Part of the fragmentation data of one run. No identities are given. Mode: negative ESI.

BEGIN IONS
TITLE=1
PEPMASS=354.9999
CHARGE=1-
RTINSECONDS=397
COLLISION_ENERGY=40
314.984 100
334.991 63
266.985 57
294.975 36
228.988 35
216.989 22
264.988 20
154.991 20
274.993 19
247.000 17
244.983 15
226.992 14
287.224 14
231.004 13
306.983 13
178.991 13
68.994 13
240.989 13
END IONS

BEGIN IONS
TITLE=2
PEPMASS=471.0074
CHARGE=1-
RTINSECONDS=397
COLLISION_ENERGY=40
410.988 100
390.982 98
450.992 95
218.757 92
430.992 87
130.943 75
314.984 65
370.991 57
171.101 57
350.989 55
278.986 48
364.986 48
346.995 46
342.986 42
198.931 42
340.985 40
115.919 40
362.988 39
END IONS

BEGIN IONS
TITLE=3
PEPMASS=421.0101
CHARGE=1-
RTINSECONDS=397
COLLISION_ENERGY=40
253.217 100
152.995 37
340.981 32
400.996 25
78.958 22
380.988 22
218.069 21
360.991 20
320.997 15
314.984 15
266.984 14
300.987 13
352.979 13
148.956 12
264.988 11
292.981 11
312.990 11
316.985 10
END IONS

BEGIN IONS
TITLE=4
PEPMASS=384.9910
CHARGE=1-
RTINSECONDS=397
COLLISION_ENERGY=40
112.984 100
384.989 18
180.972 15
364.981 14
248.960 13
278.985 10
344.986 8
324.988 7
276.987 7
304.987 5
240.989 5
316.980 5
217.964 4
296.996 4
END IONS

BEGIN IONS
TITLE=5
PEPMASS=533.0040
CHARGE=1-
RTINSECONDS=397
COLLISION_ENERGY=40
296.267 100
295.264 43
217.881 42
464.285 40
533.011 30
288.989 24
308.996 22
349.009 22
329.003 20
297.270 19
465.291 18
368.976 15
290.986 15
340.985 14
302.987 14
369.016 13
452.984 12
493.005 12
END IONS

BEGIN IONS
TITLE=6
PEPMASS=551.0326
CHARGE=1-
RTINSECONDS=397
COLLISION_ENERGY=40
326.985 100
346.991 69
366.999 47
387.005 44
407.017 36
531.008 27
276.990 25
340.984 23
430.989 22
511.004 19
491.005 18
290.985 18
450.993 17
112.984 14
92.994 14
382.994 13
427.018 13
390.989 13
END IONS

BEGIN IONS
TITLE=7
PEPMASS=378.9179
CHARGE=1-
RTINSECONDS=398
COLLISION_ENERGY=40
174.955 100
146.960 46
358.991 27
338.984 26
318.977 25
242.943 25
290.985 25
252.988 9
240.989 7
268.983 6
298.992 6
288.991 6
250.990 5
270.995 5
118.964 4
END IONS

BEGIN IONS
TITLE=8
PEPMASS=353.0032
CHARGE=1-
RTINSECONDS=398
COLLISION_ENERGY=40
266.985 100
332.983 83
264.989 64
312.988 55
216.989 52
292.979 41
218.234 33
228.988 32
102.947 31
146.937 28
284.997 26
96.959 26
148.957 21
304.985 17
204.988 16
302.986 16
226.992 15
116.994 15
END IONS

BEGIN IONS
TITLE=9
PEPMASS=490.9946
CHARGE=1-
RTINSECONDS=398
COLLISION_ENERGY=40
490.992 100
366.979 63
470.996 60
450.986 54
314.987 46
410.995 45
430.994 42
390.987 42
386.987 41
364.985 37
276.989 28
362.988 28
342.980 28
266.986 25
326.986 24
370.991 23
316.983 23
306.999 22
END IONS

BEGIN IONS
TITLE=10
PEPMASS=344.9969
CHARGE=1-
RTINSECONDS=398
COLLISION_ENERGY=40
264.988 100
324.988 100
304.988 74
284.996 60
278.985 47
256.982 46
218.769 45
276.988 43
228.988 40
296.996 27
316.981 26
266.985 25
280.984 22
190.992 20
240.989 19
238.993 17
140.995 13
260.996 13
END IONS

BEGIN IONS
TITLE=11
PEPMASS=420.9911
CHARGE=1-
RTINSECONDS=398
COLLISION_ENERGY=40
253.217 100
152.995 42
340.981 32
78.958 30
400.987 25
380.979 24
360.994 20
314.985 18
218.196 17
352.981 16
264.988 15
300.989 14
266.985 14
320.993 12
148.956 12
312.988 12
292.981 11
290.984 11
END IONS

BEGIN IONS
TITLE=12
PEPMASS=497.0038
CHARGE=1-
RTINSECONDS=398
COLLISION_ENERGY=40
497.011 100
218.089 72
264.990 59
436.991 56
416.988 55
332.995 49
477.000 47
312.992 46
218.116 44
456.997 44
376.989 42
302.987 40
352.992 39
292.986 37
396.988 30
240.988 27
348.991 26
300.988 26
END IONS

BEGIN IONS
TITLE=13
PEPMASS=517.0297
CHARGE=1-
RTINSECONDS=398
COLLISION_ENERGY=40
497.004 100
352.987 81
302.987 76
372.993 66
264.990 65
477.002 65
392.993 57
436.989 53
388.990 43
348.989 43
284.996 43
328.981 39
413.001 38
300.991 37
322.993 36
152.996 36
376.990 35
92.995 32
END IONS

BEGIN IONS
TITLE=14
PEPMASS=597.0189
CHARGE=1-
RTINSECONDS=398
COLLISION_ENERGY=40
332.997 100
364.986 98
373.007 98
312.990 82
432.985 76
353.001 71
314.988 68
393.021 50
577.020 50
452.994 47
228.989 46
346.991 43
557.008 43
392.975 42
92.994 41
290.985 40
412.979 40
473.004 39
END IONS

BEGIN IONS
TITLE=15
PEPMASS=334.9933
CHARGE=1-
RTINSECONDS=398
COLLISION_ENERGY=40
334.991 100
314.984 95
294.977 61
266.985 59
130.943 40
115.919 35
228.989 33
274.991 23
264.989 15
226.991 14
178.992 14
244.983 13
216.988 13
116.994 11
223.111 10
220.106 9
267.101 9
246.997 9
END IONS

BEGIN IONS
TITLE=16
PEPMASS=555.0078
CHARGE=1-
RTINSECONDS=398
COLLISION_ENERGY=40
267.234 100
555.011 96
390.976 91
410.989 58
430.993 47
340.984 46
152.995 37
290.986 35
307.000 29
434.990 28
78.958 28
314.986 28
366.980 28
474.986 26
112.984 26
495.006 26
264.988 26
514.996 24
END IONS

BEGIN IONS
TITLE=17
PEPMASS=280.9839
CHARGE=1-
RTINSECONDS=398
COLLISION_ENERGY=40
280.984 100
240.988 63
260.999 33
232.982 17
204.989 17
216.988 11
252.988 10
116.994 9
166.992 8
213.148 7
221.002 6
214.992 6
194.987 6
96.959 5
212.996 5
200.996 4
130.992 4
190.992 4
END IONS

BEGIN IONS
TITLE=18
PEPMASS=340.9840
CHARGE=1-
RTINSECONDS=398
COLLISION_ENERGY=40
340.979 100
300.989 47
252.988 43
254.985 34
320.995 32
280.981 27
290.986 16
272.995 15
216.988 14
236.995 10
204.989 8
92.995 8
214.992 7
292.986 6
250.993 6
233.002 5
257.003 5
240.989 5
END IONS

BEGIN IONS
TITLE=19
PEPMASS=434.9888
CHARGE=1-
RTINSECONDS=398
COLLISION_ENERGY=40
267.233 100
434.995 17
414.991 9
374.986 8
311.974 7
326.984 7
394.988 7
218.039 7
290.984 7
78.958 7
110.984 5
167.010 5
328.981 5
354.984 4
END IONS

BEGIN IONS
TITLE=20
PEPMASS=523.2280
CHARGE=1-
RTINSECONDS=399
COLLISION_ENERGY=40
287.223 100
455.242 74
295.265 30
378.977 30
503.003 19
462.991 18
218.019 17
78.958 16
398.988 14
326.988 13
264.991 11
112.984 11
328.982 10
482.993 9
442.976 9
290.985 9
374.987 9
402.987 9
END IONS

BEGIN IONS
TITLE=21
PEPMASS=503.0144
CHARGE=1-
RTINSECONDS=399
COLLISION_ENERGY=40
267.233 100
435.249 34
218.963 24
483.012 24
218.990 22
402.986 21
442.989 21
290.987 20
463.001 17
326.987 17
288.990 15
240.989 15
252.989 13
422.996 12
68.995 12
78.958 12
92.995 12
318.981 12
END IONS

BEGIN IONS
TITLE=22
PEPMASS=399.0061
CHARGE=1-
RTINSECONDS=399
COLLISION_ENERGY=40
378.981 100
338.984 90
358.991 81
290.984 73
318.978 61
252.989 27
331.150 24
221.265 23
288.991 20
240.989 19
330.984 18
298.995 17
92.928 17
328.986 16
309.985 16
194.924 16
302.987 16
270.999 16
END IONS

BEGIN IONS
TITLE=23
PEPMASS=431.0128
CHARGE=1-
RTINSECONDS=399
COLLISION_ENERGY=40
390.981 100
350.985 84
410.990 66
370.987 60
218.995 52
302.984 44
330.983 44
340.984 35
314.987 30
342.983 30
278.986 26
264.989 25
226.992 22
158.978 20
326.986 20
362.988 19
78.958 19
243.005 18
END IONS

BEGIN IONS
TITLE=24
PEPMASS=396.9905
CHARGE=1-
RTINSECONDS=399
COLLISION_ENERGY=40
396.988 100
376.981 59
356.984 54
290.985 49
336.989 36
90.932 31
288.988 28
218.155 28
240.988 27
316.988 25
192.928 24
146.922 19
328.981 19
268.980 16
308.997 14
296.995 13
112.984 11
326.988 11
END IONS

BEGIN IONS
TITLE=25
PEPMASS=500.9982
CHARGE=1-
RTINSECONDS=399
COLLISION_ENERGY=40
501.003 100
296.995 80
276.990 66
481.000 58
290.985 56
317.005 55
440.981 52
400.990 48
420.993 46
460.999 45
337.006 43
357.015 37
396.994 35
356.978 34
312.991 24
376.980 24
314.988 24
328.984 24
END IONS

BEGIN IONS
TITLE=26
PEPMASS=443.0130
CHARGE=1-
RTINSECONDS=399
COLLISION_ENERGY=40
102.956 100
402.983 95
382.990 86
422.995 73
362.985 65
314.984 58
342.977 54
290.986 37
238.931 32
326.987 26
112.985 22
264.990 21
334.990 20
240.989 20
354.983 20
338.987 18
318.981 18
322.992 18
END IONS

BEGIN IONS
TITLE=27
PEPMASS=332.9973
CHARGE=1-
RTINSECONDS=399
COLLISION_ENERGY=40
312.987 100
266.985 86
264.988 79
292.985 78
216.988 73
252.988 66
272.999 64
228.988 36
178.993 31
244.980 30
112.984 29
304.984 23
196.868 22
226.992 22
284.996 21
164.083 20
219.747 16
248.996 16
END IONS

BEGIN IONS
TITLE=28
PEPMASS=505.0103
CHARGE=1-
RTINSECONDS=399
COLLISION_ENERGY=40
340.982 100
218.044 74
505.005 59
360.988 48
380.995 43
290.984 35
485.007 26
444.992 23
424.992 23
401.002 22
376.988 22
464.996 20
267.234 20
326.989 20
152.995 15
253.218 14
164.927 13
174.956 13
END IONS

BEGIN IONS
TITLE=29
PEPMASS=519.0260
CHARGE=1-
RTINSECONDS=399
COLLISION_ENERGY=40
314.986 100
134.046 96
334.992 59
354.999 59
219.277 57
375.004 39
78.958 32
438.994 30
499.009 27
458.994 24
478.989 22
264.989 21
248.098 21
328.983 20
418.991 19
395.016 17
284.996 16
326.985 16
END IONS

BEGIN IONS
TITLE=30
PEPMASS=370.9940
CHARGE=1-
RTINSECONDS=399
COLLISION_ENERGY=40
370.989 100
350.983 53
302.984 42
330.985 41
290.982 38
310.994 25
266.985 25
216.989 22
264.989 16
286.993 14
304.983 14
214.992 13
244.983 13
262.993 12
92.994 12
322.993 11
270.998 11
242.987 10
END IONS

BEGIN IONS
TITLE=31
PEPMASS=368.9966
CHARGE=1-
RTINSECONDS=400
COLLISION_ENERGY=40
328.980 100
348.987 76
288.987 31
308.996 29
252.988 26
164.926 26
216.989 20
280.982 18
218.985 17
340.982 16
300.985 15
282.948 15
264.990 14
240.989 14
232.984 14
268.984 14
221.122 13
282.982 12
END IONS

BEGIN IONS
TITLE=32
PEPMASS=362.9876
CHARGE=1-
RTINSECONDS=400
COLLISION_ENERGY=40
362.991 100
302.984 80
322.992 71
342.983 56
158.977 26
256.983 21
314.983 18
226.966 17
228.989 17
283.000 17
266.986 16
130.983 15
252.988 13
262.991 12
294.983 10
214.993 10
274.995 9
318.982 8
END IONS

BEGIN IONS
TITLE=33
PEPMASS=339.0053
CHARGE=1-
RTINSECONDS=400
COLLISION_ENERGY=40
278.983 100
298.993 78
290.985 73
318.985 70
96.959 67
250.992 38
252.988 21
254.985 20
218.869 19
116.995 18
202.992 18
258.999 17
92.995 17
174.878 15
288.990 15
238.993 15
240.990 14
232.984 13
END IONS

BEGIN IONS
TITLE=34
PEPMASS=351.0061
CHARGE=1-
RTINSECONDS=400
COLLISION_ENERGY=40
290.984 100
330.982 61
310.991 48
302.984 36
216.989 31
244.983 24
264.988 21
271.000 18
266.983 17
178.992 16
262.992 16
250.993 15
240.989 13
130.991 11
166.992 11
282.979 11
247.000 11
242.987 10
END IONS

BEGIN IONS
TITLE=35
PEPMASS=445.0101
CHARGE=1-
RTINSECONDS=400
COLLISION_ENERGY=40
364.980 100
424.989 83
384.986 71
404.987 69
331.152 58
290.985 50
324.986 37
300.990 34
288.990 34
318.982 32
276.990 29
344.995 28
112.985 25
252.990 25
320.995 24
240.989 24
104.953 23
313.143 21
END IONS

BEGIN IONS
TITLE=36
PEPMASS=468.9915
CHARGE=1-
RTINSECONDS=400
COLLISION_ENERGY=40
468.995 100
448.988 57
264.989 55
428.993 48
284.996 46
388.984 46
408.987 39
305.001 35
325.010 32
278.987 31
368.990 26
340.987 25
348.994 23
316.984 23
345.016 23
302.988 22
314.988 22
112.985 20
END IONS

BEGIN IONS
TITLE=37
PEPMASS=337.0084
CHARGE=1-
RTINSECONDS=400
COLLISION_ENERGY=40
316.979 100
296.997 60
266.986 59
276.988 44
228.988 24
268.981 24
256.982 23
200.880 21
116.995 18
154.991 16
248.995 16
240.988 16
288.987 14
172.885 13
92.995 12
268.868 11
204.989 11
220.984 11
END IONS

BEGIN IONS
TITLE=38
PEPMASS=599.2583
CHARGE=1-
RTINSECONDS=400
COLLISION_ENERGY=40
295.264 100
463.282 37
531.272 17
414.984 7
78.958 6
112.985 5
326.986 5
295.226 5
454.999 4
288.990 4
END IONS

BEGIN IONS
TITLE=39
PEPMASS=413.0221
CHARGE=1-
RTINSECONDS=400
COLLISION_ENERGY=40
352.981 100
392.986 73
372.987 72
332.994 37
219.165 35
312.987 31
264.989 30
306.979 25
240.988 24
276.988 23
302.985 22
278.986 18
324.991 17
228.989 16
364.984 16
304.986 15
292.984 15
288.990 14
END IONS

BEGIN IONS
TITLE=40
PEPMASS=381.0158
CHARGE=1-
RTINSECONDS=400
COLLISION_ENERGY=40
340.980 100
360.989 57
300.988 35
320.994 28
290.985 28
252.987 21
264.989 19
292.982 15
280.980 14
266.985 14
152.994 11
78.957 10
228.987 10
312.987 9
216.987 8
314.985 8
272.993 8
352.980 8
END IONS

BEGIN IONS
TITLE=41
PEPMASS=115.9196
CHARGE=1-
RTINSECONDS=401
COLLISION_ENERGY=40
115.920 100
99.925 35
END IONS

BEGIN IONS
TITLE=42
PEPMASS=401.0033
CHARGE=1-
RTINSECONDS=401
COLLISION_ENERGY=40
340.981 100
380.990 60
360.988 55
290.985 34
300.986 32
320.995 30
266.986 25
264.987 22
228.988 18
314.986 17
312.987 17
252.986 16
276.990 15
292.987 15
294.982 13
216.989 13
352.987 13
316.987 12
END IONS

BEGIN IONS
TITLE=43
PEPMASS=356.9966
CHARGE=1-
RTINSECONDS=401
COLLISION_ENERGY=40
316.980 100
336.988 72
266.986 50
296.996 39
268.983 29
240.988 28
276.986 26
288.989 25
290.984 24
219.252 21
116.994 16
92.995 11
328.984 10
204.989 9
202.992 9
248.997 8
228.989 7
250.992 7
END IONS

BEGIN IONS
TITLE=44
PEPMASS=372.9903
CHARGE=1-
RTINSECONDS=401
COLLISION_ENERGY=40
372.990 100
352.981 64
332.997 43
266.986 39
312.989 33
264.987 32
292.983 30
216.989 25
228.989 24
357.013 21
218.851 21
284.996 18
248.995 16
304.980 16
302.987 12
269.002 12
174.955 12
306.983 9
END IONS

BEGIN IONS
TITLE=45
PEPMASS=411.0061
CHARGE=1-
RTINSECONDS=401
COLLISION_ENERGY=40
390.982 100
350.985 93
302.985 91
370.991 82
206.897 77
218.238 69
330.978 66
274.884 56
264.990 42
322.993 29
266.987 22
138.909 22
342.984 20
282.999 19
340.982 17
243.197 14
314.985 14
68.994 14
END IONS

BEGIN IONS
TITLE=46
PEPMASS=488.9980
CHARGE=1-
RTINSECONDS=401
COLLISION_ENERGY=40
489.001 100
428.980 64
220.010 61
448.984 55
468.995 54
408.987 52
388.980 51
253.217 46
314.986 29
148.955 29
292.984 26
284.931 24
68.995 23
340.985 23
421.233 23
264.989 22
352.988 22
342.981 22
END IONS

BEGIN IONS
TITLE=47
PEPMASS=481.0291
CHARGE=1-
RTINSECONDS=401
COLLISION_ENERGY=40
400.986 100
461.000 99
440.986 88
420.994 78
276.988 74
380.986 65
296.995 59
253.218 58
360.991 50
314.988 48
290.987 47
352.988 46
312.988 45
240.990 45
272.995 32
92.995 30
340.986 30
252.989 28
END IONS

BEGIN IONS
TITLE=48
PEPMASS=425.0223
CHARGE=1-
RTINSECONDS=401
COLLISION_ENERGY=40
364.981 100
404.985 88
384.986 68
324.988 46
314.985 33
218.870 32
276.989 29
290.987 28
344.994 27
288.990 26
278.987 24
218.843 21
318.981 20
268.984 19
112.984 19
68.995 19
240.990 19
360.993 19
END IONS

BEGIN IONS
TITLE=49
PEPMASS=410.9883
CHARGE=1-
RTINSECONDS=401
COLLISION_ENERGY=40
410.990 100
390.987 58
350.985 55
206.897 43
302.984 42
330.977 41
370.990 35
274.884 31
264.988 16
322.994 14
138.909 13
342.986 13
218.850 12
243.196 12
340.984 11
290.988 11
68.995 10
252.990 10
END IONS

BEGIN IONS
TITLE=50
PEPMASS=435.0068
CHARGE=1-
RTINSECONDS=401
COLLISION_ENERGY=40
267.233 100
414.983 8
311.974 8
374.985 7
394.989 7
290.983 6
326.985 6
78.958 6
354.977 5
167.010 5
328.981 5
110.984 4
END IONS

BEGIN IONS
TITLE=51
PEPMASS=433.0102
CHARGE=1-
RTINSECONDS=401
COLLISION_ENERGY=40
433.005 100
284.972 53
352.982 51
392.982 42
372.986 42
412.993 41
240.988 25
276.988 21
332.998 20
328.979 20
268.943 18
364.981 18
306.977 16
302.983 16
278.987 16
312.990 15
304.985 15
264.990 15
END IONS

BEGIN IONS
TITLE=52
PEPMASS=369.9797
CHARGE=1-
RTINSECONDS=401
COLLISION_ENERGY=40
282.948 100
218.986 90
311.974 41
82.960 36
350.983 24
330.986 21
349.995 19
302.987 19
329.989 15
290.987 14
304.983 10
310.991 9
266.986 9
216.989 7
214.992 7
264.991 6
178.992 6
92.995 6
END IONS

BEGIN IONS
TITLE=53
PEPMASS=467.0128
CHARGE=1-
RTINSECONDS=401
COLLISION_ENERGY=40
426.986 100
446.991 89
302.983 87
406.986 73
340.980 72
269.212 66
322.992 65
338.983 59
386.988 57
290.987 55
366.987 53
342.996 42
252.990 40
298.993 35
92.995 34
270.217 34
266.987 33
78.958 31
END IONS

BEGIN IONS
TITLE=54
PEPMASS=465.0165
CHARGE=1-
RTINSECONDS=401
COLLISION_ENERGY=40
296.267 100
295.264 26
267.196 14
297.270 13
267.232 7
78.958 5
END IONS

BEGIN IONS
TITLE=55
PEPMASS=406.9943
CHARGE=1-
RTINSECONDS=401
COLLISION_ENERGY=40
406.996 100
366.978 70
386.987 60
326.984 55
346.992 52
152.995 34
290.984 26
318.978 23
252.989 19
78.958 19
316.984 16
306.984 15
240.989 15
338.988 14
280.985 13
340.984 12
258.998 11
276.989 11
END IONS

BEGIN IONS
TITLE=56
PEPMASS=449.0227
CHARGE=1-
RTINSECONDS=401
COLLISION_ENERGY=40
428.983 100
408.987 96
388.981 86
368.981 71
281.249 70
340.983 67
302.984 67
300.988 65
219.240 65
264.988 59
348.994 44
240.990 41
284.996 41
305.000 36
320.995 35
314.987 31
228.989 31
252.988 30
END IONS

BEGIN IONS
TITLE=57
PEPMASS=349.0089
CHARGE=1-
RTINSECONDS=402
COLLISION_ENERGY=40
328.980 100
308.996 45
288.988 45
268.982 26
240.988 24
237.128 20
278.983 14
252.989 14
300.991 12
216.989 11
282.982 9
92.995 8
280.982 8
238.992 7
264.988 6
232.983 6
223.000 5
244.984 5
END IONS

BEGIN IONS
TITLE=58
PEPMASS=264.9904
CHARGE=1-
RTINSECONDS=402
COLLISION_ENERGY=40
264.989 100
216.989 45
244.983 31
178.992 15
112.984 5
224.994 5
196.867 3
197.001 3
204.989 3
116.994 3
68.994 3
176.994 3
79.956 2
194.986 2
96.959 2
128.994 2
214.992 2
217.009 2
END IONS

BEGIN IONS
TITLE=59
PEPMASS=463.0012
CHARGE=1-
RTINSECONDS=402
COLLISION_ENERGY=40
295.264 100
END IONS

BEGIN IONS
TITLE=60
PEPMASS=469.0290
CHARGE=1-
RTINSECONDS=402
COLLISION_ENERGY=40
217.982 100
448.989 74
428.988 69
284.995 65
408.985 64
264.989 62
388.981 53
325.008 45
305.002 42
278.985 41
368.991 41
300.989 30
340.987 28
348.994 28
302.986 27
344.976 26
112.984 26
314.984 22
END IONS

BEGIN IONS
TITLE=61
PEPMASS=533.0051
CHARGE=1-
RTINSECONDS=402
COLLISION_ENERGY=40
296.267 100
464.288 48
533.010 43
295.264 41
288.989 39
329.003 29
308.997 27
349.010 27
302.987 26
219.959 25
290.987 21
267.196 20
340.984 20
297.270 19
452.988 18
432.992 18
512.998 18
465.288 17
END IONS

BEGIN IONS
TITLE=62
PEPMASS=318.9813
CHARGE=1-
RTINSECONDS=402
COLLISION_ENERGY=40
318.984 100
278.984 87
298.992 69
290.984 23
232.984 20
154.992 20
116.995 19
259.001 18
112.984 16
204.989 16
250.993 14
168.988 14
92.994 14
238.992 13
202.991 12
182.986 11
230.986 9
114.988 9
END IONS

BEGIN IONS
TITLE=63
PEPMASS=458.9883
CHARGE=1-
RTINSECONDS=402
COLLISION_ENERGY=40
458.991 100
438.989 49
398.993 46
378.981 42
418.985 39
358.989 35
354.977 32
352.985 31
264.990 28
302.988 27
338.990 27
350.991 24
330.982 15
292.985 14
274.995 14
288.990 14
314.987 13
250.992 12
END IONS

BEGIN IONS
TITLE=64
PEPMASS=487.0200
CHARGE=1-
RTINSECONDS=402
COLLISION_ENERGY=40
322.992 100
302.985 90
446.988 64
426.983 56
342.998 54
466.992 49
363.006 42
406.992 41
338.988 35
366.983 32
386.991 31
266.988 25
290.987 23
340.985 20
376.985 19
116.995 17
252.990 16
358.988 16
END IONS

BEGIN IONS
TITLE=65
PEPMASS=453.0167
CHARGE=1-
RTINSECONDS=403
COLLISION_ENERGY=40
112.984 100
248.960 33
180.972 15
392.976 10
432.993 9
412.986 8
328.981 7
372.990 7
352.982 6
364.980 6
285.206 6
326.985 6
324.987 6
276.989 5
348.991 5
304.986 4
END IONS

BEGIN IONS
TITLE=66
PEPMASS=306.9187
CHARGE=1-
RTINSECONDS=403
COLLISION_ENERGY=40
195.138 100
102.956 90
239.129 61
266.984 50
286.990 31
154.063 26
216.989 16
240.989 14
247.001 12
167.143 10
238.993 10
278.986 10
112.984 9
226.992 9
101.059 8
218.987 7
139.039 7
190.992 6
END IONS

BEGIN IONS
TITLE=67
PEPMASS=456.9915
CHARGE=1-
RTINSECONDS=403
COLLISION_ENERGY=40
456.997 100
288.226 57
436.992 50
376.981 48
396.988 47
416.981 46
217.979 36
217.952 22
290.987 22
336.993 19
302.987 19
288.990 18
356.994 17
326.986 17
287.223 15
300.989 15
78.958 15
264.990 14
END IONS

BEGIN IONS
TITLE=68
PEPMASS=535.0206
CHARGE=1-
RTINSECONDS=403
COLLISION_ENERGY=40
390.987 100
217.940 97
454.991 92
338.989 88
515.007 85
217.979 81
434.997 79
414.989 69
474.990 66
494.995 64
410.998 62
350.988 57
302.987 53
340.984 53
295.266 52
314.986 51
370.994 51
78.958 50
END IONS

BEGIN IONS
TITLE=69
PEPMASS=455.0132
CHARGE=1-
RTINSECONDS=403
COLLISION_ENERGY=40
287.223 100
290.986 23
414.987 13
78.958 13
434.992 12
374.983 12
269.212 12
110.984 11
326.985 11
354.977 10
167.010 10
310.992 9
330.997 9
394.988 8
240.989 5
285.206 5
113.096 5
351.002 4
END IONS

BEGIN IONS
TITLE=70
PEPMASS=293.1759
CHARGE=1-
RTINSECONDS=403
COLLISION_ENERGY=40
221.154 100
236.105 75
220.146 48
293.176 31
193.159 12
192.115 9
71.013 7
136.088 5
249.186 5
252.987 4
272.997 4
END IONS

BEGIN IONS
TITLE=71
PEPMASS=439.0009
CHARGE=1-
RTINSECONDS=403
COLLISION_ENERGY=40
439.000 100
378.984 75
358.990 61
398.985 61
418.995 60
218.821 56
338.982 50
302.984 30
330.984 27
264.989 27
350.988 24
290.988 23
288.991 19
352.989 19
314.987 19
241.181 18
292.985 17
252.990 13
END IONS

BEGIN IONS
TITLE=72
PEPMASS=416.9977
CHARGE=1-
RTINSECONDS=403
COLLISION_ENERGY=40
376.983 100
356.977 90
396.985 83
290.985 75
336.988 47
288.986 42
240.988 41
252.989 32
328.986 30
316.982 30
308.995 28
326.988 24
228.989 23
272.995 22
306.982 20
221.098 19
266.985 17
293.005 17
END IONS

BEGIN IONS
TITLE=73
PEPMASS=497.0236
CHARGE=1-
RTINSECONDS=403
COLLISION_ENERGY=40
361.162 100
236.105 78
221.155 73
218.867 65
456.988 63
436.989 58
416.987 56
477.001 52
332.996 51
293.176 48
302.986 46
264.989 44
350.987 42
376.991 42
218.893 38
300.987 32
326.988 31
220.146 30
END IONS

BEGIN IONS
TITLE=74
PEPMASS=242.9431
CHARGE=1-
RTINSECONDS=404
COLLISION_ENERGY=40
174.955 100
146.960 76
118.965 17
225.149 9
181.159 5
202.992 4
END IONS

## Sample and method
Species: Edwardsiella tarda
Mass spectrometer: Agilent 6470A
Treatment: control (no arginine)
Time: 5 h
Material: Bacterial cells
Medium: M9 minimal medium
Strain: ATCC 15947
This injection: sample source: Wild-type
Dataset: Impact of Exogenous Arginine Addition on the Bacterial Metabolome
